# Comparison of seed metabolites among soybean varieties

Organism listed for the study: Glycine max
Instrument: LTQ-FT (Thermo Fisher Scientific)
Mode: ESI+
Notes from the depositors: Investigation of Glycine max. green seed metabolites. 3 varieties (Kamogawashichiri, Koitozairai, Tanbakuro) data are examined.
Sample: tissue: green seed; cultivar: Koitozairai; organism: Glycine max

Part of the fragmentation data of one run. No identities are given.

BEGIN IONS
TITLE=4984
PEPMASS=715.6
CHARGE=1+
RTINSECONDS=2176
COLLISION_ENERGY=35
516.4 23
534.4 151
535.4 40
552.2 45
573.5 487
574.5 197
575.6 43
696.4 999
697.4 313
END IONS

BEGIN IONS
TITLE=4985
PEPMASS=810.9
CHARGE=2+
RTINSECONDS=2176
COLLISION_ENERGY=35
308.3 41
666.2 131
667.0 36
679.8 326
680.6 303
722.4 66
723.1 128
736.6 999
737.6 162
787.9 120
788.8 111
793.1 57
794.0 55
1065.5 97
1066.5 54
1164.7 201
1165.6 160
1221.6 79
END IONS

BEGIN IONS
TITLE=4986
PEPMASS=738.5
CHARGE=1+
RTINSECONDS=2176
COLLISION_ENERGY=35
597.5 999
598.5 352
END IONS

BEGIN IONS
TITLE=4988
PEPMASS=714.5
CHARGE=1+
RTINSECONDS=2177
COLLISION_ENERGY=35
516.4 21
534.4 176
552.1 25
573.5 555
574.6 173
696.4 999
END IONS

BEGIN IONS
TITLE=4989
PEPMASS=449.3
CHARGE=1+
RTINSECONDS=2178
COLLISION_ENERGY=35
169.0 72
187.1 26
245.3 48
263.4 49
337.3 999
431.2 318
END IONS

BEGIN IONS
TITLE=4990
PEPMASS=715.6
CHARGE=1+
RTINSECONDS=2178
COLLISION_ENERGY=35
534.4 170
535.4 39
552.1 49
573.5 526
574.5 202
575.5 38
696.4 999
697.5 349
END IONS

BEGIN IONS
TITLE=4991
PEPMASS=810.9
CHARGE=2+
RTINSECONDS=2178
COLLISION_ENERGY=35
666.1 295
679.9 675
680.6 413
722.7 336
727.7 97
736.4 999
737.1 860
738.1 135
788.1 187
789.1 86
793.8 102
994.5 110
1065.5 136
1066.5 84
1164.6 367
1165.5 266
1221.7 130
1222.6 102
END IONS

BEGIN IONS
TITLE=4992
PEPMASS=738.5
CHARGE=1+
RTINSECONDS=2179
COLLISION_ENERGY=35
304.4 25
597.5 999
598.5 347
END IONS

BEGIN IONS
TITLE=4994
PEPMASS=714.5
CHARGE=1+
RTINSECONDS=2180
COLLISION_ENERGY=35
516.5 27
534.5 174
573.5 570
574.5 200
696.4 999
END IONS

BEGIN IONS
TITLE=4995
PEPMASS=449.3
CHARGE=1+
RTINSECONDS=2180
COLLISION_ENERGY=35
169.1 81
187.1 24
245.3 61
263.3 52
337.3 999
338.4 30
431.1 335
END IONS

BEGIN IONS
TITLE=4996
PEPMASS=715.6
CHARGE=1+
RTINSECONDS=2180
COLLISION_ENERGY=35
516.5 22
534.5 188
535.6 53
552.2 47
573.5 601
574.5 204
575.6 41
696.4 999
697.4 394
END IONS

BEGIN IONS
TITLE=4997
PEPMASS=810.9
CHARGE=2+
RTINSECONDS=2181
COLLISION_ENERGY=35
665.9 148
666.6 177
680.1 967
680.9 183
722.4 152
723.1 123
727.6 86
736.4 999
737.1 979
787.9 148
788.6 136
793.7 95
1065.5 118
1066.6 77
1164.7 347
1165.6 143
1221.6 128
1222.7 82
END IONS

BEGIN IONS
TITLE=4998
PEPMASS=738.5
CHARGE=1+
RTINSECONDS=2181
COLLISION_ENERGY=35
597.5 999
598.5 378
END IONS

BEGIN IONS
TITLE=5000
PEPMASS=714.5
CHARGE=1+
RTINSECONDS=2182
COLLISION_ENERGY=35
516.4 36
534.5 176
573.5 608
574.5 203
696.4 999
END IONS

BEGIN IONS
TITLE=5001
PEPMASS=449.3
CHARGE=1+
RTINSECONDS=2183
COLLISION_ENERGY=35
169.0 70
187.1 27
245.3 49
263.3 48
337.3 999
431.1 291
END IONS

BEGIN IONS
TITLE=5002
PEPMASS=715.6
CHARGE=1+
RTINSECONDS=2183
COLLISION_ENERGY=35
534.4 151
535.6 30
552.2 34
573.4 547
574.5 206
575.6 34
696.4 999
697.4 325
END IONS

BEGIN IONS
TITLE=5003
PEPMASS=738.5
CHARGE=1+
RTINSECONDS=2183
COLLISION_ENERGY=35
597.4 999
598.5 352
END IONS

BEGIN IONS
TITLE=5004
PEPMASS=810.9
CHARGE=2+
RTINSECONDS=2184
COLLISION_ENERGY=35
666.1 253
679.8 610
680.5 522
722.7 261
727.7 136
736.4 999
737.0 779
737.6 260
788.1 288
789.1 82
793.7 141
994.5 84
1065.5 111
1066.5 96
1164.6 335
1165.6 188
1166.6 85
1221.6 142
END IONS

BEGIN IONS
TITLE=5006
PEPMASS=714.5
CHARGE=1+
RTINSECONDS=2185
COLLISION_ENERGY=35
516.6 23
534.4 178
573.5 645
574.6 235
696.4 999
END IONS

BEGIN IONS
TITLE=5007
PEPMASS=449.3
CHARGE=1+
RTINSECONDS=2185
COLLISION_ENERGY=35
169.1 74
187.1 28
245.4 53
263.3 46
337.3 999
431.1 323
END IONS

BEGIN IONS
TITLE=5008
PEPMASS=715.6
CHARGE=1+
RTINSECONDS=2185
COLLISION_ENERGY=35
534.4 139
535.5 55
552.1 45
573.5 573
574.6 194
575.6 54
696.4 999
697.4 316
END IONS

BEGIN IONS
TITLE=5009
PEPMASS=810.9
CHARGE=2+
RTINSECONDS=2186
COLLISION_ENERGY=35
666.1 299
680.2 982
681.2 154
722.4 124
723.2 125
727.7 80
728.6 79
736.4 999
737.0 539
737.7 217
788.2 211
793.2 144
1065.7 104
1066.7 85
1164.6 354
1165.6 185
1221.6 156
1222.7 111
END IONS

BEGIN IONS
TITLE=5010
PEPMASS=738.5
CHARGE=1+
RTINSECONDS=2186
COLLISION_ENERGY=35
304.4 24
597.5 999
598.5 395
END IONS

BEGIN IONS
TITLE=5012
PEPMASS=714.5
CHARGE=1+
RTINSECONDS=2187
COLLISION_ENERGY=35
516.5 30
534.5 170
573.5 586
574.4 210
696.4 999
END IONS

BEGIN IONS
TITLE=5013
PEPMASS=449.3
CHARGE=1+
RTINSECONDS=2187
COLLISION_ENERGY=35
169.1 62
187.1 29
245.3 47
263.3 46
337.3 999
338.3 25
431.1 336
END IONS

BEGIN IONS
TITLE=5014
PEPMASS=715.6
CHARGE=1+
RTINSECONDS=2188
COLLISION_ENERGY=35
516.5 20
534.4 168
535.4 44
552.2 39
573.5 592
574.5 205
575.5 42
696.4 999
697.4 314
END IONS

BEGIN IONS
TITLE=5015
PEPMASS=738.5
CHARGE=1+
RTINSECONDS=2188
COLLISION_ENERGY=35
597.5 999
598.5 310
END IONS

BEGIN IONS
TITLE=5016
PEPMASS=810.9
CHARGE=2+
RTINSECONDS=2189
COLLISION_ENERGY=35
666.1 171
666.9 49
679.8 310
680.7 358
722.7 194
723.6 34
727.8 68
736.6 999
737.6 218
788.1 174
789.1 44
793.3 74
1065.6 87
1066.7 52
1164.6 187
1165.6 124
1221.7 82
1222.7 63
END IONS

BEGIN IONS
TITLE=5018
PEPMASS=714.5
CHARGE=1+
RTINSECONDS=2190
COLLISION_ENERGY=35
516.4 31
534.4 160
552.1 24
573.5 570
574.6 204
696.4 999
END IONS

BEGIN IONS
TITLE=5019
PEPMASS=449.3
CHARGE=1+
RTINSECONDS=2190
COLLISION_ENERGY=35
169.0 74
187.2 23
245.3 63
263.4 53
337.3 999
338.4 33
431.2 344
END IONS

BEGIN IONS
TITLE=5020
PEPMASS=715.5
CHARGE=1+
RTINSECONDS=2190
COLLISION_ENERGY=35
534.4 150
535.5 46
552.1 55
573.4 601
574.5 234
575.6 45
696.3 999
697.4 332
END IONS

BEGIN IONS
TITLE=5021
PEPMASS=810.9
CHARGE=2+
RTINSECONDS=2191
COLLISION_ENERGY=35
666.1 230
666.8 140
680.2 999
681.1 188
722.3 179
723.1 190
728.0 138
736.4 970
737.0 683
737.6 211
788.1 226
793.0 85
794.1 70
1065.6 123
1164.5 309
1165.6 180
1221.8 122
1222.7 127
END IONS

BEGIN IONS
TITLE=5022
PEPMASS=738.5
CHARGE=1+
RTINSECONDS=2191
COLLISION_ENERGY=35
597.5 999
598.6 367
END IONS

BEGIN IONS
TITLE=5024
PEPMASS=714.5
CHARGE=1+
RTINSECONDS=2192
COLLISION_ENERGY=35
534.4 176
552.0 32
573.4 681
574.5 238
696.4 999
END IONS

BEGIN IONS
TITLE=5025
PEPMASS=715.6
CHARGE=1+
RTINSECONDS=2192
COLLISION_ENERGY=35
534.4 158
535.5 60
552.1 48
573.5 637
574.5 246
575.6 56
696.4 999
697.4 370
END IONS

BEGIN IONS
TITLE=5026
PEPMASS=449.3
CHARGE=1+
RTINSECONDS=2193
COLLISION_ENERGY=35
169.0 71
187.1 22
245.3 55
263.3 52
337.3 999
338.5 28
431.2 337
END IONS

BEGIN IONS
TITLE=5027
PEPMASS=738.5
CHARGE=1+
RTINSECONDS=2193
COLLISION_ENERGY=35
304.4 22
597.5 999
598.5 409
END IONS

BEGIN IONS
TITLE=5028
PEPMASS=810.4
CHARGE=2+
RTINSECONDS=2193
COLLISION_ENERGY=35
666.2 203
680.1 644
681.0 153
722.7 179
723.6 63
728.0 58
736.7 999
737.5 213
787.9 135
788.7 126
793.2 69
994.4 41
1065.5 85
1164.6 177
1165.6 111
1166.5 49
1221.6 99
1222.6 47
END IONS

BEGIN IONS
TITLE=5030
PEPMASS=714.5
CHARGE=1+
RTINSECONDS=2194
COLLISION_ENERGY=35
516.6 31
534.4 160
552.1 21
573.5 656
574.5 215
696.4 999
END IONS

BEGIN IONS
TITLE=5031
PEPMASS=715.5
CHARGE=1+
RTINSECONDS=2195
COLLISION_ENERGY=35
534.4 148
535.5 60
552.2 49
573.5 631
574.5 265
575.6 49
696.4 999
697.5 382
END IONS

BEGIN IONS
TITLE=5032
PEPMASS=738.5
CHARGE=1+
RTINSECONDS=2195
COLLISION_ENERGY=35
597.5 999
598.5 342
END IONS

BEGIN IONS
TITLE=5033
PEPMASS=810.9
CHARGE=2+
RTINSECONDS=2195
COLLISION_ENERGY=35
666.1 239
679.8 352
680.6 333
681.5 59
722.4 103
723.1 108
727.8 75
736.6 999
737.5 157
738.2 57
788.1 182
793.2 91
1065.5 103
1066.5 55
1164.6 231
1165.6 150
1221.6 82
1222.7 64
END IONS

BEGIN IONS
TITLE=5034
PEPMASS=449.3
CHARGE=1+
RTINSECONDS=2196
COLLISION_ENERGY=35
169.1 71
187.1 27
245.3 47
263.2 40
337.3 999
338.3 31
431.1 302
END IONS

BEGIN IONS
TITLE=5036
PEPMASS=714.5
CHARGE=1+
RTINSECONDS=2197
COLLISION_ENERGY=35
516.5 27
534.4 175
573.5 705
574.6 240
696.4 999
END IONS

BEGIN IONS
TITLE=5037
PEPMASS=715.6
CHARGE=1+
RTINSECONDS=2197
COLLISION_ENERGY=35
516.4 21
534.4 158
535.5 48
552.1 30
573.5 686
574.5 217
575.6 48
696.4 999
697.4 324
END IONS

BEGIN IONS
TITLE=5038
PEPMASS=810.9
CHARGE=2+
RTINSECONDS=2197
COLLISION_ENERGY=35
666.1 316
667.1 62
671.2 73
680.1 948
680.9 107
681.5 67
722.4 129
723.2 151
736.4 846
737.2 999
788.2 260
793.3 133
1065.5 97
1066.6 88
1164.6 225
1165.7 225
1221.6 131
1222.7 96
END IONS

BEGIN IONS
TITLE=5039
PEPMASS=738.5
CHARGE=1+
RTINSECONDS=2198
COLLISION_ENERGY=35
597.5 999
598.6 340
END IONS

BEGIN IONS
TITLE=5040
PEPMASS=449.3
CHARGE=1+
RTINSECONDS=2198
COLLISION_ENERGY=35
169.0 83
187.2 24
245.4 47
263.3 52
337.4 999
338.4 45
431.2 344
END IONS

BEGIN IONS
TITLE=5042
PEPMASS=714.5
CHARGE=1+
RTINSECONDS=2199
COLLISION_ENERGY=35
516.6 29
534.5 168
552.3 26
573.5 688
574.6 254
696.4 999
END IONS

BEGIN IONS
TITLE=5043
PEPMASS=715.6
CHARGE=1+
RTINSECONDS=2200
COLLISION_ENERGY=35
534.4 180
535.5 74
552.1 32
573.4 553
574.5 210
575.5 50
696.4 999
697.4 289
END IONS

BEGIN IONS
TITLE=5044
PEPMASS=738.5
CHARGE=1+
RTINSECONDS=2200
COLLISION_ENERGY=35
597.5 999
598.6 392
END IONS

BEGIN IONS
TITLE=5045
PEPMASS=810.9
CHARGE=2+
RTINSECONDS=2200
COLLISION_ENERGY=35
666.1 151
680.1 632
681.1 114
722.7 177
727.8 62
736.7 999
737.6 120
787.9 96
788.6 121
793.3 77
794.1 50
994.5 46
1065.5 80
1066.6 41
1164.6 213
1165.6 91
1221.6 75
1222.8 43
END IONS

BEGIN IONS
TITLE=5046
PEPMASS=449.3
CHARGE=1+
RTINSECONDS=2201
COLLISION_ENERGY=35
169.1 68
245.3 41
263.3 44
337.3 999
338.4 35
431.1 312
END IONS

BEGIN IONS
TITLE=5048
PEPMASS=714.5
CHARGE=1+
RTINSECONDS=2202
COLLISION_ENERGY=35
534.5 174
552.2 33
573.5 704
574.6 257
696.4 999
END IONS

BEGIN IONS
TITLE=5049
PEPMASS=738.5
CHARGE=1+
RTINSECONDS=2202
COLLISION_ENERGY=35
597.5 999
598.5 351
END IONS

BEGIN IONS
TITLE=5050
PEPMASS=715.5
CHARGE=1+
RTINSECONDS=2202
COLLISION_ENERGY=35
534.5 161
535.4 42
552.1 66
573.5 657
574.5 253
575.6 43
696.4 999
697.5 332
END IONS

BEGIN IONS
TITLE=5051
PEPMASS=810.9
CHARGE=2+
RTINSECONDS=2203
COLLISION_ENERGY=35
665.9 86
666.5 135
680.1 518
681.0 119
722.6 157
727.8 47
736.6 999
737.6 199
788.2 175
793.2 69
794.1 54
994.5 49
1065.5 85
1066.6 48
1164.6 189
1165.6 118
1221.6 97
1222.7 63
END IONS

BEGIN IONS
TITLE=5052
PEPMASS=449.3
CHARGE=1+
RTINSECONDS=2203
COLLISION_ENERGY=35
169.0 86
187.1 29
245.4 44
263.3 56
337.4 999
338.4 30
431.1 289
END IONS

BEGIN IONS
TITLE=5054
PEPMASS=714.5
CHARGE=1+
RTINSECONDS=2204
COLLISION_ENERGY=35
516.5 27
534.4 176
552.1 25
573.5 659
574.5 241
696.4 999
END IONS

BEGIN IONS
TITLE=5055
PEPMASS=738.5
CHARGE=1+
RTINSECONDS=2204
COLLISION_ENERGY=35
597.5 999
598.6 348
END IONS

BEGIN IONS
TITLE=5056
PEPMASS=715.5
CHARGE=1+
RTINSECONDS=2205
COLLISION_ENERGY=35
534.4 161
535.5 46
552.3 42
573.5 716
574.5 290
575.6 54
696.4 999
697.4 319
END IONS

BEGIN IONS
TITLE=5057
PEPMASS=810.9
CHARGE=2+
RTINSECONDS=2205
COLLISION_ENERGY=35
666.1 184
680.1 600
681.1 115
722.5 65
723.2 158
728.4 44
736.6 999
737.6 203
788.2 187
793.7 75
994.5 53
1065.6 64
1066.6 57
1164.6 146
1165.5 111
1166.7 49
1221.6 51
1222.6 55
END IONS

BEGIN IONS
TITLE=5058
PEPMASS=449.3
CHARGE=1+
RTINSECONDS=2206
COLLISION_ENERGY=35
169.0 78
245.4 51
263.3 29
337.3 999
338.2 47
431.1 351
END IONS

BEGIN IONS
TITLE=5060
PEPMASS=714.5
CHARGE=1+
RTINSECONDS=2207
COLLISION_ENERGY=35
516.6 34
534.4 163
573.5 764
574.6 273
696.4 999
END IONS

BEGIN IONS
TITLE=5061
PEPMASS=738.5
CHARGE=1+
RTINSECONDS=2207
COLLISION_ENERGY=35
597.5 999
598.6 425
END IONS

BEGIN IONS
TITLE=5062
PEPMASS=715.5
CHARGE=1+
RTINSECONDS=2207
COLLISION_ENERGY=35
534.4 148
535.4 43
552.1 42
573.4 694
574.5 280
575.5 54
696.4 999
697.4 341
END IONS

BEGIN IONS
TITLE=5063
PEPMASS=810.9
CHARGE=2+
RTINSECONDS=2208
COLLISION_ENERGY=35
665.8 120
666.6 106
680.1 593
681.1 124
722.6 198
728.4 52
736.6 999
737.6 219
788.0 112
788.7 89
793.6 90
1065.6 98
1066.8 45
1164.6 214
1165.5 154
1166.5 48
1221.7 85
1222.6 63
END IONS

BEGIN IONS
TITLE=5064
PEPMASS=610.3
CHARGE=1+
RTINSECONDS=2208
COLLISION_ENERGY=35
174.0 32
195.1 157
236.2 94
348.3 64
365.2 163
366.3 38
368.3 87
395.3 33
396.6 177
397.3 924
398.3 248
399.4 48
436.2 123
448.3 999
449.3 258
577.4 233
578.4 78
591.4 34
END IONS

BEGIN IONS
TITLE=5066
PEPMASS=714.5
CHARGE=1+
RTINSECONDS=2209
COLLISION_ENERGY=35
516.5 24
534.4 146
573.5 759
574.6 241
696.4 999
END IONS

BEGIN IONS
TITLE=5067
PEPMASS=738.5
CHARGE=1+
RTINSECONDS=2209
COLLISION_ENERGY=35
597.5 999
598.5 327
END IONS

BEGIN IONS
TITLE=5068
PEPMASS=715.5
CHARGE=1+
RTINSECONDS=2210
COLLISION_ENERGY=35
534.4 156
535.5 46
552.1 54
573.5 704
574.5 293
575.5 50
696.4 999
697.4 355
END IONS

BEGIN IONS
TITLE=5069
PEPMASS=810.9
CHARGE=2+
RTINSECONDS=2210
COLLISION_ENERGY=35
665.9 88
666.6 115
680.1 596
681.0 138
722.7 142
723.5 48
736.6 999
737.6 201
787.9 123
788.7 104
793.2 76
794.0 42
1065.5 94
1066.6 47
1164.6 201
1165.6 114
1221.6 76
1222.7 64
END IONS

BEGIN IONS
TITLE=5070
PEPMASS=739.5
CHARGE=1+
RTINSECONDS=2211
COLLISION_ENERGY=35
597.5 999
598.5 416
599.5 101
END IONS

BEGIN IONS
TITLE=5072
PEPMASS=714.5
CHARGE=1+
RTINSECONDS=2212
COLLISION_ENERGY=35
516.5 30
534.5 166
552.3 28
573.5 824
574.5 268
696.4 999
END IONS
